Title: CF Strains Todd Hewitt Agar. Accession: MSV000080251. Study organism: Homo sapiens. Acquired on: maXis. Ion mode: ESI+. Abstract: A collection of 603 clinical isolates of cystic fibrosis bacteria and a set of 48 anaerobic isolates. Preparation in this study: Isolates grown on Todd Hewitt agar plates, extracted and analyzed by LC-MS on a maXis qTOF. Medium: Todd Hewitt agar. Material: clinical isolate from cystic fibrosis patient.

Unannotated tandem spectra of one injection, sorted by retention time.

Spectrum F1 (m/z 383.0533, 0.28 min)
mz | intensity
---: | ---:
84.0664 | 6
96.9480 | 4
123.1593 | 5
140.0452 | 20
173.9858 | 5
176.0385 | 10
176.9947 | 6
187.0787 | 5
191.0480 | 10
203.0200 | 100
213.9738 | 12
234.0447 | 5
235.0475 | 6
254.1293 | 5

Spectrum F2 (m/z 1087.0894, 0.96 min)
mz | intensity
---: | ---:
120.0801 | 6
166.0871 | 24
350.1234 | 3
368.1331 | 4
410.2050 | 4
622.1655 | 4
899.3466 | 4
921.0148 | 5
921.8657 | 6
922.0077 | 100
922.0967 | 10
923.0093 | 23
924.0363 | 4

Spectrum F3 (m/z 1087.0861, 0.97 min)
mz | intensity
---: | ---:
148.1187 | 4
166.0858 | 17
271.1265 | 4
328.1375 | 4
384.1985 | 4
410.1810 | 4
423.2189 | 4
570.1548 | 5
571.6415 | 5
738.2212 | 4
922.0113 | 100
923.0051 | 29
924.0055 | 3
927.1741 | 4

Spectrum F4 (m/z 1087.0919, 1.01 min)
mz | intensity
---: | ---:
92.1051 | 8
120.0808 | 9
166.0884 | 25
175.1174 | 9
366.2097 | 7
468.2125 | 6
631.2147 | 5
922.0096 | 100
923.0204 | 12
924.0176 | 12

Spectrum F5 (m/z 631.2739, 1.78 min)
mz | intensity
---: | ---:
55.9670 | 16
86.0957 | 14
127.0887 | 16
142.0517 | 14
154.8891 | 14
165.0634 | 14
208.0928 | 15
244.1378 | 24
263.1079 | 100
264.1088 | 14
376.1372 | 16
403.1686 | 17
597.2906 | 20
631.2745 | 17

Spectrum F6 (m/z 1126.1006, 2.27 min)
mz | intensity
---: | ---:
146.0597 | 10
147.0729 | 11
159.0931 | 10
188.0709 | 43
189.0720 | 14
203.0527 | 16
203.1391 | 27
205.0957 | 100
206.1016 | 17
373.1544 | 11
694.1550 | 11
750.1788 | 11
906.6463 | 11
922.0095 | 16

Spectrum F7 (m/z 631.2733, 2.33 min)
mz | intensity
---: | ---:
148.0436 | 13
188.0721 | 13
199.1060 | 20
205.1120 | 15
209.0918 | 17
222.1231 | 15
263.1044 | 100
264.1035 | 15
266.1249 | 13
281.1050 | 14
369.1761 | 17
374.1387 | 35
501.2466 | 14
631.2670 | 59

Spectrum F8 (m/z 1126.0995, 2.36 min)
mz | intensity
---: | ---:
133.8500 | 11
188.0701 | 63
203.0520 | 21
205.0956 | 100
205.1379 | 12
206.0938 | 22
509.3896 | 11
558.0117 | 11
720.2327 | 11
821.2408 | 11
915.6838 | 11
922.0090 | 28
922.0782 | 12
1066.5454 | 11

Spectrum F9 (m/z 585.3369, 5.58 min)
mz | intensity
---: | ---:
93.0845 | 13
123.1160 | 32
146.0527 | 13
159.0664 | 21
176.0911 | 18
202.1100 | 12
216.1229 | 100
225.0993 | 13
311.0644 | 13
324.2174 | 30
326.1654 | 13
371.2130 | 53
446.5068 | 13
585.3380 | 18

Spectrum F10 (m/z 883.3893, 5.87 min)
mz | intensity
---: | ---:
101.0702 | 10
157.0314 | 9
192.0017 | 9
240.1356 | 10
247.1357 | 9
404.9599 | 8
406.0087 | 8
453.1873 | 100
453.2810 | 9
454.1897 | 39
455.1878 | 9
578.8318 | 10
701.5181 | 8
835.6542 | 8

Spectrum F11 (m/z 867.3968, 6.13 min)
mz | intensity
---: | ---:
280.2995 | 5
360.9750 | 5
386.2902 | 4
437.1955 | 21
438.1961 | 10
439.1942 | 6
453.1679 | 100
454.1703 | 30
455.1664 | 14
487.1595 | 5
499.5580 | 4
551.1396 | 5
580.1191 | 4
740.0106 | 4

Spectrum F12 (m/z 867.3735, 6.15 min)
mz | intensity
---: | ---:
415.2130 | 3
437.1949 | 7
451.4770 | 2
453.1676 | 100
454.1694 | 32
455.1712 | 11
456.1688 | 4

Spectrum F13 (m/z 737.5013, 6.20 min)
mz | intensity
---: | ---:
110.0695 | 9
176.0962 | 9
185.0715 | 9
209.1117 | 8
273.0974 | 8
283.0452 | 8
331.1493 | 8
352.9860 | 9
357.0951 | 11
437.1948 | 35
437.2546 | 9
438.1920 | 10
733.5405 | 8
737.5013 | 100

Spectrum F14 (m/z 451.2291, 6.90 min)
mz | intensity
---: | ---:
67.9990 | 11
99.0795 | 12
131.0088 | 10
141.8478 | 13
143.0626 | 10
217.9715 | 14
221.9872 | 12
235.1131 | 10
246.1210 | 10
255.9253 | 12
277.9513 | 10
284.9011 | 12
343.7953 | 11
451.2302 | 100

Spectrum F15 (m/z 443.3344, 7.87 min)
mz | intensity
---: | ---:
82.9455 | 8
98.9826 | 12
106.0689 | 9
130.9997 | 8
142.9461 | 8
151.0119 | 9
156.0737 | 11
219.1765 | 9
275.1479 | 10
283.2639 | 25
340.3224 | 26
342.3152 | 8
441.3987 | 8
443.3336 | 100

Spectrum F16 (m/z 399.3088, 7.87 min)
mz | intensity
---: | ---:
98.9727 | 10
145.0501 | 13
151.0119 | 8
210.1364 | 8
234.8724 | 10
241.0298 | 10
247.1231 | 11
252.1296 | 17
259.0898 | 10
261.0904 | 11
269.2281 | 9
286.2012 | 11
355.2044 | 8
399.3068 | 100

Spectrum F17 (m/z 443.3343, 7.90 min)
mz | intensity
---: | ---:
123.1153 | 14
237.1078 | 13
238.9664 | 11
283.2609 | 17
284.2665 | 17
287.0224 | 12
317.1983 | 12
340.3375 | 13
341.1833 | 11
341.3266 | 12
385.3374 | 14
399.2266 | 22
438.9233 | 13
443.3340 | 100

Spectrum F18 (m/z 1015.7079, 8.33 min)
mz | intensity
---: | ---:
155.0719 | 16
318.8217 | 17
355.2662 | 13
453.3202 | 12
558.1382 | 13
598.5386 | 15
647.6503 | 13
666.3245 | 14
670.1581 | 13
673.7859 | 13
685.4351 | 100
686.4316 | 49
687.4496 | 41
688.4474 | 14

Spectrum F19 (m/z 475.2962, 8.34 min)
mz | intensity
---: | ---:
86.0976 | 13
95.0485 | 10
97.1049 | 11
157.1062 | 10
193.0224 | 10
251.0457 | 71
252.0495 | 37
307.1098 | 100
308.1122 | 21
309.1042 | 11
310.2551 | 11
363.1710 | 90
364.1805 | 26
371.9962 | 12

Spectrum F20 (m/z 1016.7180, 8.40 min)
mz | intensity
---: | ---:
88.0247 | 9
262.9442 | 9
357.0430 | 9
358.8709 | 11
475.7797 | 9
519.2531 | 8
519.2908 | 15
578.7225 | 10
685.4349 | 100
686.0515 | 9
686.4413 | 43
687.4211 | 10
687.4584 | 14
988.2128 | 8

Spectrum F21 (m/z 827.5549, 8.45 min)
mz | intensity
---: | ---:
162.9082 | 8
202.1079 | 6
351.2993 | 7
353.2677 | 22
354.2642 | 11
426.2213 | 6
441.2077 | 6
497.2808 | 100
498.2774 | 30
498.3381 | 6
499.2895 | 16
516.2856 | 8
538.3102 | 6
824.5490 | 7

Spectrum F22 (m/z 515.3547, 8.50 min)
mz | intensity
---: | ---:
229.0169 | 11
232.1381 | 14
241.1344 | 12
307.1111 | 11
314.2308 | 11
333.1306 | 13
350.2537 | 19
350.7525 | 11
363.1686 | 40
364.1894 | 11
365.3348 | 13
452.6811 | 11
475.2820 | 11
515.3542 | 100

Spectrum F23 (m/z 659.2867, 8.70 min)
mz | intensity
---: | ---:
217.1097 | 14
267.1482 | 14
287.1708 | 13
360.1713 | 15
439.2053 | 33
440.2116 | 17
495.2698 | 98
551.2007 | 15
551.3271 | 66
583.2457 | 17
607.3950 | 36
608.3846 | 15
657.1923 | 15
659.2825 | 100

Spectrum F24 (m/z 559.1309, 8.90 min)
mz | intensity
---: | ---:
80.9583 | 14
137.1311 | 13
181.9530 | 16
207.1072 | 16
224.0742 | 16
235.1283 | 12
277.1531 | 13
357.1628 | 14
368.3432 | 14
373.1008 | 13
428.7746 | 12
557.2982 | 13
557.3515 | 34
559.1306 | 100

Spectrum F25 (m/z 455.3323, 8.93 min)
mz | intensity
---: | ---:
123.0447 | 15
162.9121 | 14
184.8930 | 13
205.2005 | 10
208.9134 | 12
233.1481 | 11
255.0863 | 10
259.0706 | 12
274.1068 | 8
303.2635 | 9
323.1992 | 16
327.2754 | 11
414.2859 | 10
455.3336 | 100

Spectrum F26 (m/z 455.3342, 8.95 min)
mz | intensity
---: | ---:
96.0928 | 12
171.1042 | 8
176.9865 | 9
221.2179 | 8
233.1543 | 9
267.1123 | 8
286.8138 | 8
319.0813 | 8
353.2292 | 9
414.2863 | 8
442.0694 | 8
453.3166 | 10
453.3783 | 8
455.3342 | 100

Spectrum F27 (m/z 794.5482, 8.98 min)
mz | intensity
---: | ---:
130.1591 | 26
132.1030 | 33
211.0887 | 28
221.1773 | 20
249.1649 | 22
250.1797 | 36
495.2628 | 63
551.3326 | 29
552.3351 | 25
607.3889 | 100
608.3939 | 38
609.4023 | 22
663.4495 | 83
664.4490 | 28

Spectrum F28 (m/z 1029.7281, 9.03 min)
mz | intensity
---: | ---:
363.2667 | 8
365.1450 | 12
365.1872 | 8
367.2819 | 100
368.2826 | 26
369.2884 | 9
418.7163 | 7
454.4768 | 8
577.5204 | 11
578.5162 | 9
685.4357 | 31
686.4399 | 17
953.4952 | 8
1027.6616 | 8

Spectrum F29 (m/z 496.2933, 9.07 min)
mz | intensity
---: | ---:
140.0731 | 9
162.0529 | 10
175.1451 | 10
222.9744 | 11
253.2923 | 9
310.0270 | 11
325.1031 | 9
372.6514 | 10
378.2328 | 14
382.2604 | 10
421.8744 | 11
494.5436 | 10
494.5800 | 10
496.2927 | 100

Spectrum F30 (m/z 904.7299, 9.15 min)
mz | intensity
---: | ---:
108.0268 | 15
241.1722 | 12
242.2808 | 100
243.2852 | 14
406.3168 | 13
432.7971 | 14
526.9966 | 12
546.6400 | 13
663.4505 | 21
664.4500 | 15
664.4867 | 18
685.4327 | 14
693.0555 | 13
740.5226 | 17

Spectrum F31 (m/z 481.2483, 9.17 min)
mz | intensity
---: | ---:
91.0664 | 11
109.0626 | 12
113.0681 | 11
133.0647 | 12
255.1279 | 11
275.0822 | 13
348.1292 | 13
349.1425 | 14
385.1855 | 11
426.1938 | 11
441.3091 | 11
462.4496 | 14
479.3506 | 17
481.2470 | 100

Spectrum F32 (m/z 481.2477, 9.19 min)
mz | intensity
---: | ---:
103.0747 | 7
172.1201 | 8
190.0266 | 9
228.8341 | 10
238.1409 | 8
256.2693 | 9
275.0809 | 16
275.1451 | 8
325.3044 | 8
383.1870 | 11
425.1830 | 10
440.2744 | 8
451.8200 | 7
481.2477 | 100

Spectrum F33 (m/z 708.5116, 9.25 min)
mz | intensity
---: | ---:
253.7579 | 9
439.2015 | 12
495.2647 | 52
496.2657 | 32
551.3264 | 69
552.3322 | 36
553.3326 | 21
607.3915 | 100
607.4929 | 9
608.3983 | 45
663.4523 | 70
664.4548 | 32
665.4650 | 10
705.5263 | 11

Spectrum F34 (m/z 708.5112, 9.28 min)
mz | intensity
---: | ---:
439.1975 | 12
495.2646 | 58
495.3574 | 13
496.2600 | 20
551.3276 | 94
552.3335 | 37
553.3341 | 10
554.3419 | 9
607.3906 | 100
608.3940 | 45
609.3924 | 16
663.4511 | 84
664.4545 | 47
665.4523 | 11

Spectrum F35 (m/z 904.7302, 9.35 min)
mz | intensity
---: | ---:
97.8781 | 12
106.8831 | 15
215.1629 | 12
242.2841 | 100
243.1608 | 13
245.2982 | 11
520.2824 | 12
547.6724 | 15
607.3913 | 13
645.3505 | 14
663.4574 | 14
664.4551 | 15
740.5217 | 11
741.5282 | 12

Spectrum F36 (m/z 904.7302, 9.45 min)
mz | intensity
---: | ---:
81.0853 | 11
102.1000 | 13
164.0153 | 11
176.0619 | 11
242.2843 | 100
243.2881 | 26
247.1606 | 12
392.0155 | 12
530.5396 | 12
551.3365 | 26
577.5199 | 10
623.3762 | 10
663.4450 | 28
762.4910 | 11

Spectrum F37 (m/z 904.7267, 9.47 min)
mz | intensity
---: | ---:
78.9638 | 12
117.0962 | 13
164.0024 | 13
220.2106 | 12
241.1775 | 11
242.2836 | 100
243.2873 | 15
244.1228 | 11
244.2222 | 12
245.0952 | 12
607.3894 | 28
607.4575 | 12
608.3993 | 14
663.4591 | 28

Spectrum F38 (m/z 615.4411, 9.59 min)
mz | intensity
---: | ---:
89.0609 | 12
103.0422 | 17
166.0958 | 9
271.0905 | 11
284.8104 | 11
313.3003 | 11
344.7690 | 13
359.0323 | 12
385.2342 | 13
459.2595 | 13
487.8264 | 10
563.0240 | 10
611.8987 | 10
615.4428 | 100

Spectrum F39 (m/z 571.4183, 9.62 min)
mz | intensity
---: | ---:
87.9314 | 11
129.0977 | 11
141.0912 | 11
177.1134 | 11
233.1754 | 11
236.0651 | 12
319.6815 | 11
347.0281 | 10
403.2007 | 11
532.3408 | 11
554.7482 | 11
569.3735 | 12
569.5809 | 15
571.4169 | 100

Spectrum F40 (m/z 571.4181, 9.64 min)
mz | intensity
---: | ---:
178.8931 | 11
233.1299 | 11
235.9186 | 12
278.2265 | 15
284.0629 | 11
326.2335 | 12
347.1356 | 10
440.4156 | 13
459.2764 | 12
469.5341 | 11
483.4240 | 10
555.0621 | 10
569.3102 | 15
571.4174 | 100

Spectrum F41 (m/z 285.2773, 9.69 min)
mz | intensity
---: | ---:
51.9131 | 20
66.9960 | 14
146.0601 | 29
147.0700 | 17
175.0643 | 100
176.0695 | 26
184.0772 | 17
185.9104 | 16
186.0555 | 54
188.0702 | 40
189.0706 | 23
199.0756 | 16
202.1192 | 18
249.3118 | 16

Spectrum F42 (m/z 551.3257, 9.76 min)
mz | intensity
---: | ---:
133.1012 | 4
149.0201 | 5
164.1093 | 5
184.0668 | 4
213.1150 | 5
227.1377 | 4
257.2754 | 5
283.2592 | 4
305.2399 | 4
381.6778 | 5
420.1206 | 4
512.6836 | 4
548.6060 | 6
551.3272 | 100

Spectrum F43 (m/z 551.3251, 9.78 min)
mz | intensity
---: | ---:
89.0634 | 4
107.0456 | 3
133.0837 | 5
134.0156 | 3
158.0817 | 3
162.0479 | 3
270.7076 | 3
296.3243 | 3
306.1122 | 4
328.3190 | 3
413.2586 | 3
492.2665 | 3
530.3403 | 3
551.3242 | 100

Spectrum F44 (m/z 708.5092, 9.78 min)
mz | intensity
---: | ---:
297.1770 | 10
329.2057 | 11
495.2629 | 44
496.2695 | 21
551.3277 | 48
551.4238 | 16
552.3316 | 24
552.3735 | 16
607.3895 | 84
608.3915 | 38
663.4534 | 100
664.4538 | 56
665.4612 | 19
687.7173 | 11

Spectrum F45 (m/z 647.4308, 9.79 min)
mz | intensity
---: | ---:
98.9806 | 24
105.0741 | 23
174.1311 | 22
246.9511 | 23
251.1140 | 20
280.1605 | 45
369.2515 | 20
418.2198 | 21
469.3743 | 21
474.2883 | 20
529.3457 | 33
644.4050 | 22
645.4687 | 22
647.4337 | 100

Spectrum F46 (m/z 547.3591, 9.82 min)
mz | intensity
---: | ---:
87.0574 | 13
133.0874 | 9
134.0271 | 10
149.1341 | 9
157.0836 | 100
158.0883 | 12
159.0881 | 9
189.0118 | 10
301.1391 | 13
413.1616 | 9
413.2676 | 45
414.2703 | 21
417.2506 | 12
475.3062 | 10

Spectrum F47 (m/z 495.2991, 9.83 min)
mz | intensity
---: | ---:
104.0677 | 10
125.0905 | 10
137.0960 | 10
162.0503 | 11
200.0980 | 10
220.9337 | 8
246.1861 | 9
310.0197 | 12
340.3309 | 8
367.0847 | 8
396.3719 | 8
489.2582 | 9
493.3344 | 9
495.2996 | 100

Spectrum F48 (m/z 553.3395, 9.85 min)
mz | intensity
---: | ---:
82.0404 | 13
160.0348 | 11
166.0939 | 11
283.1520 | 13
284.8170 | 11
299.3533 | 13
413.2640 | 14
433.2853 | 11
497.3650 | 11
550.4569 | 12
550.6282 | 100
551.3326 | 62
551.6300 | 49
553.3431 | 97

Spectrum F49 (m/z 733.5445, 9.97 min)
mz | intensity
---: | ---:
169.0588 | 15
171.1069 | 17
184.0671 | 17
205.1438 | 16
277.0641 | 16
284.8176 | 22
305.1015 | 15
311.2998 | 15
371.1609 | 27
435.3037 | 16
467.2973 | 18
630.7845 | 16
663.4578 | 16
733.5487 | 100

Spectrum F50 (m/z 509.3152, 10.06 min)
mz | intensity
---: | ---:
80.9548 | 10
111.1191 | 14
156.0764 | 13
164.9280 | 11
224.1042 | 11
241.1473 | 11
256.2628 | 26
283.2672 | 11
309.1391 | 10
340.1489 | 11
466.9406 | 10
487.9456 | 10
507.3539 | 15
509.3156 | 100

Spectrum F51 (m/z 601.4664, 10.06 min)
mz | intensity
---: | ---:
113.1336 | 17
132.1079 | 14
146.9069 | 15
227.1350 | 14
244.8411 | 15
346.1476 | 14
375.2084 | 24
377.1787 | 14
431.2766 | 33
481.8434 | 16
585.3743 | 15
598.8936 | 15
599.4657 | 19
601.4637 | 100

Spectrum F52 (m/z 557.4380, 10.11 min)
mz | intensity
---: | ---:
129.0728 | 13
161.0852 | 13
173.1331 | 16
208.9622 | 15
394.3687 | 14
418.3175 | 13
457.2947 | 14
488.3007 | 13
513.3436 | 13
519.2673 | 14
531.3549 | 13
536.8220 | 15
555.4442 | 17
557.4331 | 100

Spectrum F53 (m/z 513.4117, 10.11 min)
mz | intensity
---: | ---:
133.0852 | 6
158.0868 | 7
256.2618 | 11
336.7984 | 7
401.2678 | 7
448.4070 | 7
457.2817 | 8
459.0736 | 7
460.8088 | 7
471.3707 | 7
511.2937 | 6
511.3620 | 12
511.4465 | 11
513.4138 | 100

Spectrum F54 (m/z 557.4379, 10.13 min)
mz | intensity
---: | ---:
88.0470 | 13
89.0647 | 14
97.1048 | 14
116.0531 | 17
145.0837 | 12
147.8673 | 13
169.0922 | 13
184.8850 | 24
277.1003 | 13
432.8100 | 13
490.1697 | 16
514.3462 | 13
544.6159 | 13
557.4379 | 100

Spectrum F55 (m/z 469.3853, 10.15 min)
mz | intensity
---: | ---:
123.1285 | 9
132.9843 | 10
191.0359 | 9
214.2570 | 10
227.1976 | 9
237.9993 | 10
255.2514 | 11
284.8124 | 9
313.1185 | 9
355.0905 | 9
435.2656 | 9
467.3309 | 11
467.4126 | 9
469.3846 | 100

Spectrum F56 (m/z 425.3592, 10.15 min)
mz | intensity
---: | ---:
102.0618 | 11
111.1159 | 14
146.9091 | 10
164.9023 | 11
175.0319 | 13
176.0566 | 9
210.9873 | 11
230.1828 | 8
238.9909 | 9
333.0983 | 12
349.2535 | 8
422.2380 | 8
423.3376 | 11
425.3546 | 100

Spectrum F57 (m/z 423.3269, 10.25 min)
mz | intensity
---: | ---:
93.0693 | 9
138.0851 | 8
183.1109 | 8
184.8864 | 7
192.0130 | 8
196.9866 | 9
254.0686 | 6
321.1480 | 7
328.2981 | 8
393.2688 | 8
403.9250 | 10
406.9191 | 9
408.2937 | 8
423.3264 | 100

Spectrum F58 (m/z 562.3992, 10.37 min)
mz | intensity
---: | ---:
251.0452 | 24
282.2793 | 77
299.3032 | 31
307.1104 | 30
309.3203 | 17
310.3101 | 100
363.1709 | 46
364.1737 | 29
419.2330 | 28
420.2347 | 29
559.3784 | 30
559.3940 | 19
559.5152 | 16
560.3831 | 27

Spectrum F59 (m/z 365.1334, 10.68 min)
mz | intensity
---: | ---:
68.0779 | 82
81.0710 | 91
111.1170 | 92
116.0617 | 63
136.1204 | 100
183.1847 | 75
184.1743 | 85
184.8877 | 77
229.2339 | 98
233.0541 | 94
261.2350 | 89
325.3293 | 80
333.8608 | 100
349.3159 | 95

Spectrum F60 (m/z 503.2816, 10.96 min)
mz | intensity
---: | ---:
117.0701 | 12
175.0369 | 14
184.8854 | 22
242.8440 | 12
301.1408 | 13
312.3092 | 11
321.9095 | 14
371.1589 | 13
389.2406 | 14
415.8562 | 10
456.2869 | 11
457.2649 | 23
501.5312 | 12
503.2798 | 100
